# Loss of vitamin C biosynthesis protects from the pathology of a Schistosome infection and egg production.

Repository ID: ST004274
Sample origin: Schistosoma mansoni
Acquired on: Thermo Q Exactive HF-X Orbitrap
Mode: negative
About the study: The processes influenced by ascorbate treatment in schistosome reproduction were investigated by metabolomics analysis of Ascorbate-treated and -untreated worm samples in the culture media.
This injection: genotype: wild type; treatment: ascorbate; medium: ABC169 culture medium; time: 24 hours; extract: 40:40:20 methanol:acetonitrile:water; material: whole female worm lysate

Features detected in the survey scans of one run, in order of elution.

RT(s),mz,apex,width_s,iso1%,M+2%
404,157.037,1.8e6,8,5,-
404,142.999,9.2e5,5,-,-
404,253.999,2.3e5,11,-,-
404,180.023,2.0e5,11,-,-
404,93.046,2.0e5,5,-,-
404,180.113,1.6e5,10,-,-
404,170.793,1.3e5,17,-,-
404,138.988,9.5e4,34,-,-
405,135.971,2.5e6,21,2,-
405,195.061,1.5e6,7,-,-
405,162.839,9.7e5,5,-,-
405,197.808,9.2e5,5,-,-
405,176.826,8.7e5,16,-,-
405,144.992,8.3e5,5,-,-
405,116.972,7.4e5,48,-,-
405,195.811,7.3e5,3,-,-
405,112.986,7.1e5,8,-,-
405,79.957,6.5e5,5,-,-
405,137.036,5.5e5,7,-,-
405,96.977,4.6e5,7,-,-
405,225.100,3.2e5,7,-,-
405,162.982,3.1e5,14,-,-
405,164.836,3.0e5,5,-,-
405,134.866,2.9e5,6,-,-
405,176.093,2.5e5,7,-,-
405,119.947,2.4e5,11,-,-
405,118.969,2.4e5,38,-,-
405,146.966,2.4e5,3,-,-
405,157.994,1.8e5,27,-,-
405,174.017,1.6e5,6,-,-
405,166.015,1.2e5,33,-,-
405,118.992,1.1e5,21,-,-
405,218.103,1.1e5,6,-,-
405,234.976,1.0e5,27,-,-
405,112.004,9.2e4,24,-,-
405,229.001,9.0e4,34,-,-
406,99.009,4.4e5,40,-,-
406,260.036,2.4e5,14,-,-
406,201.113,1.1e5,14,-,-
407,142.998,6.6e5,3,-,-
407,215.068,6.4e5,8,9,-
407,227.165,9.5e4,24,-,-
409,232.925,1.3e5,15,-,-
409,418.112,1.1e5,21,-,-
410,286.912,1.6e5,10,-,-
410,147.030,1.4e5,11,-,-
410,209.934,1.3e5,37,-,-
411,142.998,7.8e5,15,-,-
411,160.842,7.7e5,10,-,-
411,145.062,3.8e5,8,-,-
411,114.053,1.9e5,6,-,-
411,402.117,1.8e5,18,-,-
411,136.048,1.7e5,27,-,-
411,255.159,1.1e5,27,-,-
412,208.935,1.5e6,14,-,-
412,210.932,5.3e5,14,-,-
412,246.110,1.5e5,9,-,-
412,254.016,1.2e5,17,-,-
412,126.031,1.1e5,51,-,-
412,155.037,9.8e4,17,-,-
413,114.079,3.4e5,19,-,-
413,89.040,2.0e5,16,-,-
413,213.150,1.7e5,77,-,-
413,371.137,1.5e5,11,-,-
413,255.310,1.3e5,14,-,-
413,429.199,1.1e5,11,-,-
413,114.059,1.1e5,8,-,-
413,330.919,1.0e5,25,-,-
413,255.225,1.0e5,8,-,-
414,167.837,3.3e5,17,-,-
414,216.099,2.9e5,7,-,-
414,285.046,2.1e5,16,-,-
414,132.954,1.9e5,19,-,-
414,376.119,1.6e5,9,-,-
415,130.957,4.6e5,24,-,-
415,255.822,2.8e5,13,-,-
415,136.863,2.2e5,26,-,-
415,141.049,1.7e5,14,-,-
415,173.957,1.1e5,34,-,-
417,205.083,5.7e5,7,-,-
417,134.865,4.5e5,35,-,-
417,244.167,3.7e5,13,-,-
417,169.834,2.9e5,15,-,-
417,173.093,2.0e5,7,-,-
417,258.921,1.5e5,35,-,-
418,245.044,1.8e6,19,9,30
418,175.072,7.1e5,7,-,-
418,257.819,2.2e5,11,-,-
419,136.040,2.4e6,18,-,-
419,279.099,1.5e5,9,-,-
419,165.058,1.0e5,17,-,-
419,228.099,1.0e5,11,-,-
419,341.147,9.4e4,10,-,-
419,92.930,9.3e4,23,-,-
420,101.061,2.1e6,11,-,-
420,369.121,5.2e5,9,-,-
420,368.125,1.3e5,9,-,-
421,241.094,3.0e5,9,-,-
421,277.051,1.5e5,30,-,-
422,164.039,6.3e5,8,-,-
